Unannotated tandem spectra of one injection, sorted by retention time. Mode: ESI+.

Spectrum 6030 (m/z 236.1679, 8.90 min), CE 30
[95.049/2,104.071/100,133.104/17,135.084/11,141.001/10,143.089/2,171.120/20,219.048/35,219.142/2,236.168/45]

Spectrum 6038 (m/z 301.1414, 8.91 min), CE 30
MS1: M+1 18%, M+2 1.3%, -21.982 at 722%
[217.949/1,301.142/100]

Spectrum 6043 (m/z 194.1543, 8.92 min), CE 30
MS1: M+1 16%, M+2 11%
[98.060/1,104.071/3,129.073/1,135.044/2,194.154/100]

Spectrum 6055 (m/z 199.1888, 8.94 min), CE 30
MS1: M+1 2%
[74.097/1,80.948/1,100.076/1,199.189/100]

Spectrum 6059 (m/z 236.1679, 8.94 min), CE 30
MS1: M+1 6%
[104.071/100,105.073/5,121.068/2,133.105/14,135.084/9,141.000/10,143.089/3,171.120/21,219.048/32,236.168/44]

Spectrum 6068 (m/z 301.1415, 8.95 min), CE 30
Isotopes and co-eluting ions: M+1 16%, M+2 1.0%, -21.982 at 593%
[217.959/1,301.142/100]

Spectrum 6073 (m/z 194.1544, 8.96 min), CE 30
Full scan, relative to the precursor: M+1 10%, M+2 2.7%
[98.060/2,104.071/3,129.073/1,135.044/2,194.154/100]

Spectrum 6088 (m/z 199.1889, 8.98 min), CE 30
[74.097/1,80.948/1,100.076/1,199.189/100]

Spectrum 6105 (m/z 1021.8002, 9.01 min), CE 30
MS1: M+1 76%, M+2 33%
[113.528/4,113.538/1,255.436/1,771.604/1,1003.789/2,1021.799/100]

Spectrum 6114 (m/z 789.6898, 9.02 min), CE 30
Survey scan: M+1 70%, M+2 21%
[213.163/4,406.390/1,531.466/1,697.547/1,789.690/100]

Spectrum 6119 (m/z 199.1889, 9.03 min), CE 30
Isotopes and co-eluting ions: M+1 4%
[74.096/2,80.948/1,83.086/1,199.189/100]

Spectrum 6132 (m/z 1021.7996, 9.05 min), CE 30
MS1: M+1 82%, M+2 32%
[473.309/1,605.280/1,771.600/1,1021.800/100]

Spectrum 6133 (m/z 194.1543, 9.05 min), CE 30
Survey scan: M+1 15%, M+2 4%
[98.060/1,104.071/3,129.073/1,135.044/2,194.154/100]

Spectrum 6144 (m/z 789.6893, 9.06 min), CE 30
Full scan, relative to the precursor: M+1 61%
[87.739/3,87.746/1,197.412/1,789.689/100]

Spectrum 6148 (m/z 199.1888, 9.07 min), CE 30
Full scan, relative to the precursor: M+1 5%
[74.097/2,100.076/1,199.189/100]

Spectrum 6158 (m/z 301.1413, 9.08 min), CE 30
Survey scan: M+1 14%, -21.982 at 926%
[301.142/100]

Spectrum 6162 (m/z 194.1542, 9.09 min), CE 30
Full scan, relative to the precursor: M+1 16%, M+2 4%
[98.060/1,104.071/4,129.073/1,135.044/2,194.154/100]

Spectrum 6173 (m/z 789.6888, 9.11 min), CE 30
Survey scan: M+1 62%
[87.739/4,87.746/1,197.412/1,789.689/100]

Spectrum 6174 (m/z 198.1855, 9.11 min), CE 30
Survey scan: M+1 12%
[83.086/1,198.186/100]

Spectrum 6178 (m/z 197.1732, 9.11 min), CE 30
[179.107/1,197.173/100]

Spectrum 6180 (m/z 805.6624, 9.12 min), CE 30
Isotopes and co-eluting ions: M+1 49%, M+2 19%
[81.070/28,204.049/40,205.052/23,206.064/100,208.081/35,219.155/35,250.167/22,472.050/21,541.237/21,747.484/23]

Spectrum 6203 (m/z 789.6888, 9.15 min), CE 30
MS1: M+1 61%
[87.739/3,87.746/1,197.412/1,789.689/100]

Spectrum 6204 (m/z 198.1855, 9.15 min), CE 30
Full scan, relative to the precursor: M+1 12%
[83.086/1,198.186/100]

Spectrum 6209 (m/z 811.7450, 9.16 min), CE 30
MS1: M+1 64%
[151.083/18,214.233/100,292.247/18,304.210/22,438.316/17,588.422/19,691.431/18]

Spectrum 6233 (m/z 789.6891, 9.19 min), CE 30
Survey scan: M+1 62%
[87.739/4,87.746/2,197.412/1,789.689/100]

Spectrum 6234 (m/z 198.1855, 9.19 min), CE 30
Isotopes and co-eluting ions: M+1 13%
[83.086/1,97.101/1,198.186/100]

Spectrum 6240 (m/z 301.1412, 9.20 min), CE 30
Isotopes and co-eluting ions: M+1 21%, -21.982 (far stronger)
[106.065/2,301.143/100]

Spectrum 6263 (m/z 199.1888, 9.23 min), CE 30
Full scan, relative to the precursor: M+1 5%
[74.097/2,80.948/1,82.945/1,100.076/1,199.189/100]

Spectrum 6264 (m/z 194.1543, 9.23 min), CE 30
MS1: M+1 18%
[98.060/1,104.071/3,129.073/1,135.044/2,194.154/100]

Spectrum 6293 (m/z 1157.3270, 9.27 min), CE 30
[91.872/81,137.001/81,232.222/89,331.715/90,512.348/88,859.797/92,992.521/100]

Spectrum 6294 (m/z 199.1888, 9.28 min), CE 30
[74.096/2,199.189/100]

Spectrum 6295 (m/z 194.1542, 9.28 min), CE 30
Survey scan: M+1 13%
[98.060/1,104.071/3,129.073/1,135.044/3,194.154/100]

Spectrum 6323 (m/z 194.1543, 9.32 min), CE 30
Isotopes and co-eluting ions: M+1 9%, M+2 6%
[98.060/1,104.071/3,129.073/2,135.044/2,194.154/100]

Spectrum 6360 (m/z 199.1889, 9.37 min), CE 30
[74.097/2,80.948/1,100.076/1,199.189/100]

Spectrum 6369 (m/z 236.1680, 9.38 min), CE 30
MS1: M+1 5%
[104.071/100,105.073/5,133.104/12,135.084/7,141.000/7,143.088/2,171.120/20,216.748/5,219.048/33,236.168/45]

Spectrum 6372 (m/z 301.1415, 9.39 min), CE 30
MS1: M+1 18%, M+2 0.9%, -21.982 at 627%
[217.952/1,301.142/100]

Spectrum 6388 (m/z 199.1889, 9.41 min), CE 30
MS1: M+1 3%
[74.097/1,80.948/2,100.076/1,199.189/100]

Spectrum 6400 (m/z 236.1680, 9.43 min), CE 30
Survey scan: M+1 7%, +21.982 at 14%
[104.071/100,105.073/5,133.105/16,135.083/6,141.001/10,143.088/2,171.120/21,219.048/34,219.141/2,236.168/49]

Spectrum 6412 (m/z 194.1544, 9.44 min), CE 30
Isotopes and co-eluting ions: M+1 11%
[98.060/1,104.071/3,129.073/1,135.044/2,194.154/100]

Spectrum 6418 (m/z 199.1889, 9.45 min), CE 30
[74.096/2,80.948/1,82.945/1,100.076/1,199.189/100]

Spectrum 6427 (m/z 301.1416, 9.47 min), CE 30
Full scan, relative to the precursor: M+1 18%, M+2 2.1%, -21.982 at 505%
[220.227/1,301.142/100]

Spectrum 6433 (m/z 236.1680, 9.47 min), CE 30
[95.049/2,104.071/100,133.104/13,135.084/10,141.001/10,143.089/3,171.120/21,216.758/6,219.047/40,236.168/48]

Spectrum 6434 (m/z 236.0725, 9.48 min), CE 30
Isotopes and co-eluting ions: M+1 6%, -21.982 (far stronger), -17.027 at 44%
[104.071/100,105.073/2,133.104/12,135.084/7,141.000/9,143.089/5,171.120/18,216.149/1,219.048/35,236.072/6]

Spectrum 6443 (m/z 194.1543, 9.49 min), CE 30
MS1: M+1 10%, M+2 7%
[98.061/2,104.071/3,129.073/1,135.044/2,194.154/100]

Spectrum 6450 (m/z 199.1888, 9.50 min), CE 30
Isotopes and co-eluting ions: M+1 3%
[74.097/1,80.948/1,82.945/1,100.075/1,199.189/100]

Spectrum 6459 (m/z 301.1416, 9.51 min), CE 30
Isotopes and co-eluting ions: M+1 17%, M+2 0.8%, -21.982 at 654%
[217.952/1,301.142/100]

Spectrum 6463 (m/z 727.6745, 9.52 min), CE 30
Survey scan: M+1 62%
[181.910/1,181.926/1,213.177/2,727.674/100]

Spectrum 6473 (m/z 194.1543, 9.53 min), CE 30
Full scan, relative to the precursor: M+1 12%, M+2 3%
[98.060/1,104.071/3,129.073/1,135.044/3,194.154/100]

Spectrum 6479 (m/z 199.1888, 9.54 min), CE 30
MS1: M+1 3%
[74.097/1,80.948/1,100.076/1,199.189/100]

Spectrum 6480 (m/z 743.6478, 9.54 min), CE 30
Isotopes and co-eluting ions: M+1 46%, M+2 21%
[219.145/23,239.058/18,287.217/17,743.655/100]

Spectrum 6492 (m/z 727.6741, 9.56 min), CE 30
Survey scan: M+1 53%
[181.908/1,181.929/1,727.673/100]

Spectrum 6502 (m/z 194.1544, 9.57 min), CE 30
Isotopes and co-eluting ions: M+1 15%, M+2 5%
[98.060/2,104.071/3,129.073/2,135.044/2,194.154/100]

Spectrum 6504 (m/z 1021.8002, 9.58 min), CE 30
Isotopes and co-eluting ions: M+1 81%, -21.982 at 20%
[113.528/4,113.538/1,255.436/1,273.183/3,771.606/8,1021.799/100]

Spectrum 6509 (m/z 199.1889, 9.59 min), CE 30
[74.097/1,80.948/1,199.189/100]

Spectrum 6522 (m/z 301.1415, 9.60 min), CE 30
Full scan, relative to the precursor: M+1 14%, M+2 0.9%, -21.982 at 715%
[301.142/100]

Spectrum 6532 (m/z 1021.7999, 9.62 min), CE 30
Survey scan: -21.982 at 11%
[81.070/1,151.075/1,218.263/1,273.183/3,771.605/10,1021.799/100]

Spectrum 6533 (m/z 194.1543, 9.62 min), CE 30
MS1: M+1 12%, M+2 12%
[98.060/1,104.071/3,129.073/1,135.044/3,194.154/100]

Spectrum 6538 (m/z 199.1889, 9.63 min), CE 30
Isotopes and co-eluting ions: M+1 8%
[74.097/2,80.948/1,100.076/1,199.189/100]

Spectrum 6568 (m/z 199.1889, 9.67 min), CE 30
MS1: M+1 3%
[74.097/2,80.948/1,100.076/1,199.189/100]

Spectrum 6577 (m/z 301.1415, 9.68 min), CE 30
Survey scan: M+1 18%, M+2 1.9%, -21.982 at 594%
[220.225/1,301.142/100]

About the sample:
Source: Arabidopsis thaliana
Mass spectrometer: Thermo Q Exactive HF hybrid Orbitrap
Method: lipidomics, CSH C18, positive mode
Material: plant tissue
Project: Arabidopsis Nit1 knockout metabolomics
